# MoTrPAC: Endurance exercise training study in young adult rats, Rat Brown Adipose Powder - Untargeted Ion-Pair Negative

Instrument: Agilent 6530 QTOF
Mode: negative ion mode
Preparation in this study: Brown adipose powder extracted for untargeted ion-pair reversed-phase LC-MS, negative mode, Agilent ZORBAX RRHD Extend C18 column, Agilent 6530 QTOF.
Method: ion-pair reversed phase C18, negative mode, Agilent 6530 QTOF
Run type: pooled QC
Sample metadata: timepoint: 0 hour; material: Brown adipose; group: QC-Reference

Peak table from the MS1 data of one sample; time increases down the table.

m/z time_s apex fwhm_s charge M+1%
586.029 797 2.0e3 9 - -
911.039 797 1.9e3 14 - -
601.027 798 8.1e3 40 - -
675.035 798 5.9e3 55 - -
605.031 798 4.9e3 24 - -
685.036 798 4.7e3 53 - -
527.017 798 4.2e3 37 - -
833.048 798 3.2e3 23 - -
841.042 798 3.0e3 25 - -
718.050 798 2.2e3 8 - -
768.050 798 2.1e3 15 - -
698.037 798 2.1e3 6 - -
909.066 798 2.0e3 15 - -
558.036 798 1.9e3 10 - -
547.018 799 5.0e3 23 - -
919.045 799 2.3e3 62 - -
554.015 799 2.3e3 41 - -
514.018 799 2.2e3 13 - -
887.052 799 2.2e3 22 - -
443.006 799 2.2e3 23 - -
368.997 799 2.2e3 16 - -
792.052 799 2.1e3 11 - -
572.027 799 2.0e3 31 - -
774.039 799 1.9e3 6 - -
583.030 800 6.6e3 29 - -
643.033 800 6.5e3 47 - -
645.029 800 6.3e3 58 - -
613.026 800 6.3e3 53 - -
579.024 800 5.9e3 11 - -
565.027 800 5.2e3 34 - -
593.026 800 5.1e3 35 - -
563.025 800 5.0e3 49 - -
635.028 800 4.9e3 55 - -
667.035 800 4.5e3 35 1 54
823.044 800 3.6e3 21 - -
588.023 800 3.5e3 10 - -
638.039 800 3.0e3 48 - -
439.009 800 3.0e3 9 - -
418.996 800 2.9e3 25 - -
650.036 800 2.8e3 18 - -
873.053 800 2.6e3 52 - -
395.149 800 2.4e3 91 - -
309.101 800 2.4e3 4 - -
885.053 800 2.1e3 17 - -
555.014 801 6.7e3 37 - -
599.020 801 5.5e3 52 - -
585.022 801 5.2e3 51 - -
533.018 801 4.4e3 36 1 46
477.014 801 3.3e3 38 - -
895.061 801 2.6e3 31 - -
506.011 801 2.1e3 24 - -
901.055 801 2.1e3 22 - -
358.199 801 1.9e3 9 - -
605.017 802 6.3e3 42 - -
631.026 802 6.0e3 50 - -
647.034 802 5.7e3 39 1 62
591.026 802 5.3e3 30 - -
567.018 802 5.2e3 54 - -
625.031 802 5.1e3 42 - -
575.022 802 5.0e3 21 - -
653.034 802 4.6e3 46 - -
803.045 802 4.4e3 49 - -
517.016 802 4.4e3 61 - -
541.013 802 4.4e3 12 - -
495.015 802 4.2e3 52 - -
678.038 802 3.6e3 38 - -
539.023 802 3.6e3 28 1 41
630.039 802 3.5e3 15 - -
475.012 802 3.2e3 20 - -
664.034 802 3.0e3 11 - -
845.056 802 3.0e3 40 - -
708.038 802 3.0e3 21 - -
732.043 802 2.9e3 5 - -
602.031 802 2.9e3 33 - -
430.999 802 2.9e3 17 - -
610.040 802 2.8e3 12 - -
879.050 802 2.5e3 28 - -
861.050 802 2.4e3 14 - -
604.034 802 2.1e3 24 - -
569.024 803 7.8e3 37 - -
651.029 803 6.5e3 45 - -
679.035 803 5.7e3 52 - -
629.033 803 5.1e3 31 - -
721.039 803 5.1e3 56 - -
573.017 803 4.9e3 16 - -
549.019 803 4.8e3 55 - -
699.034 803 4.7e3 30 - -
696.034 803 3.5e3 14 - -
811.043 803 3.5e3 18 - -
662.037 803 3.0e3 45 - -
865.054 803 2.9e3 58 - -
686.043 803 2.6e3 25 - -
740.042 803 2.4e3 25 - -
425.005 803 2.3e3 17 - -
552.022 803 2.3e3 34 - -
623.029 804 5.2e3 46 - -
753.043 804 4.6e3 51 - -
720.041 804 3.3e3 38 - -
660.036 804 3.0e3 23 - -
582.024 804 2.9e3 44 - -
